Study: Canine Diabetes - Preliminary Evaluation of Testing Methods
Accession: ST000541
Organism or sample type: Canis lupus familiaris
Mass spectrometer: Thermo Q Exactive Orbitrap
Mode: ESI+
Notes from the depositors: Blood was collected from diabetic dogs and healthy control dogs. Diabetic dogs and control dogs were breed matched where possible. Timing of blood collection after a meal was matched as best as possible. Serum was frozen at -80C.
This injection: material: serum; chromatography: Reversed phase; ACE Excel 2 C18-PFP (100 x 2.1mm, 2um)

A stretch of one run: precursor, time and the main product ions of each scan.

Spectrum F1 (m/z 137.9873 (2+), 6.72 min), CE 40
BEGIN PEAKS
m/z 56.9651 intensité 999
m/z 114.9712 intensité 148
m/z 55.9347 intensité 148
m/z 115.9702 intensité 72
m/z 128.9509 intensité 44
m/z 74.1813 intensité 44
m/z 107.3659 intensité 42
m/z 83.3441 intensité 38
m/z 134.5735 intensité 36
m/z 128.1002 intensité 33
END PEAKS

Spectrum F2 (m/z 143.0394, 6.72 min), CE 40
BEGIN PEAKS
m/z 84.9597 intensité 999
m/z 102.9704 intensité 259
m/z 120.0234 intensité 257
m/z 97.0077 intensité 199
m/z 56.9650 intensité 186
m/z 88.0231 intensité 130
m/z 120.9806 intensité 123
m/z 79.0178 intensité 111
m/z 78.9970 intensité 35
m/z 138.9908 intensité 35
m/z 72.9372 intensité 12
m/z 60.9867 intensité 11
m/z 97.0645 intensité 11
m/z 97.0282 intensité 11
END PEAKS

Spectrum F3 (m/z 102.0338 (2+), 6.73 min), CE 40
BEGIN PEAKS
m/z 56.9651 intensité 999
m/z 76.5152 intensité 477
m/z 67.5100 intensité 432
m/z 88.0231 intensité 329
m/z 79.0179 intensité 231
m/z 58.5048 intensité 88
m/z 85.5205 intensité 82
m/z 97.0285 intensité 45
m/z 70.0124 intensité 30
m/z 88.5250 intensité 19
m/z 61.0398 intensité 18
m/z 60.0446 intensité 17
m/z 74.9754 intensité 16
m/z 59.0606 intensité 15
END PEAKS

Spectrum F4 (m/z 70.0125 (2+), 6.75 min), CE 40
BEGIN PEAKS
m/z 56.9650 intensité 999
m/z 76.5151 intensité 648
m/z 67.5100 intensité 199
m/z 133.6057 intensité 139
m/z 76.0050 intensité 124
m/z 129.4043 intensité 122
END PEAKS

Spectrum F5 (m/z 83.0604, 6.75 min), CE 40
BEGIN PEAKS
m/z 71.0291 intensité 999
m/z 68.5265 intensité 458
m/z 59.5213 intensité 451
m/z 80.0343 intensité 292
m/z 83.0599 intensité 277
m/z 51.7954 intensité 188
END PEAKS

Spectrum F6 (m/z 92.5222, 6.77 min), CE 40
BEGIN PEAKS
m/z 60.9580 intensité 999
m/z 56.9651 intensité 89
m/z 81.0144 intensité 82
m/z 58.9610 intensité 81
m/z 71.0291 intensité 59
m/z 90.0199 intensité 54
m/z 62.9107 intensité 33
END PEAKS

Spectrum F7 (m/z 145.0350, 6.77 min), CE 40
BEGIN PEAKS
m/z 122.0192 intensité 999
m/z 84.9598 intensité 357
m/z 97.0078 intensité 317
m/z 102.9703 intensité 74
m/z 78.9970 intensité 67
m/z 56.9651 intensité 66
m/z 99.0027 intensité 48
m/z 120.9806 intensité 46
m/z 121.9662 intensité 44
m/z 62.9292 intensité 31
m/z 60.9867 intensité 28
m/z 100.0756 intensité 24
m/z 72.0807 intensité 23
m/z 85.0284 intensité 21
m/z 100.1122 intensité 13
m/z 85.9634 intensité 11
END PEAKS

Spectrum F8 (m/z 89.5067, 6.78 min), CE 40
BEGIN PEAKS
m/z 56.9651 intensité 999
m/z 79.0179 intensité 89
m/z 87.0040 intensité 43
m/z 74.9756 intensité 24
m/z 72.0807 intensité 18
m/z 72.9371 intensité 14
END PEAKS

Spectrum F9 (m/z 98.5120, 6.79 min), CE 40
BEGIN PEAKS
m/z 87.0040 intensité 999
m/z 56.9651 intensité 754
m/z 96.0095 intensité 250
m/z 72.9371 intensité 179
m/z 88.0230 intensité 120
m/z 79.0176 intensité 119
m/z 90.9477 intensité 109
m/z 77.9988 intensité 52
m/z 88.0044 intensité 52
m/z 71.0492 intensité 26
m/z 86.0063 intensité 26
m/z 97.0100 intensité 23
m/z 72.0443 intensité 21
m/z 60.0447 intensité 15
m/z 55.9346 intensité 14
END PEAKS

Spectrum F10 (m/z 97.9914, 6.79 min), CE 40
BEGIN PEAKS
m/z 87.0040 intensité 999
m/z 96.0094 intensité 258
m/z 72.9372 intensité 165
m/z 56.9651 intensité 160
m/z 90.9478 intensité 131
m/z 86.0065 intensité 66
m/z 56.0499 intensité 21
m/z 55.9347 intensité 20
m/z 77.9986 intensité 17
m/z 95.0117 intensité 15
m/z 74.9981 intensité 13
m/z 70.9419 intensité 11
END PEAKS

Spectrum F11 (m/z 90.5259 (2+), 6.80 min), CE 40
BEGIN PEAKS
m/z 56.9651 intensité 999
m/z 76.5152 intensité 486
m/z 67.5100 intensité 395
m/z 88.0231 intensité 101
m/z 85.5206 intensité 78
m/z 58.5049 intensité 67
m/z 79.0179 intensité 58
m/z 97.0285 intensité 15
m/z 113.9639 intensité 13
END PEAKS

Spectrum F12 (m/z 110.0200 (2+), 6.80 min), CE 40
BEGIN PEAKS
m/z 87.0040 intensité 999
m/z 113.9635 intensité 271
m/z 96.0095 intensité 222
m/z 131.9740 intensité 207
m/z 56.9651 intensité 64
m/z 76.5151 intensité 62
m/z 87.5057 intensité 60
m/z 77.9988 intensité 51
m/z 72.9372 intensité 49
m/z 97.0095 intensité 46
m/z 88.0230 intensité 46
m/z 79.0179 intensité 45
m/z 88.0042 intensité 39
m/z 86.0065 intensité 36
m/z 90.9477 intensité 33
m/z 67.5101 intensité 31
m/z 85.5208 intensité 24
m/z 98.5122 intensité 23
END PEAKS
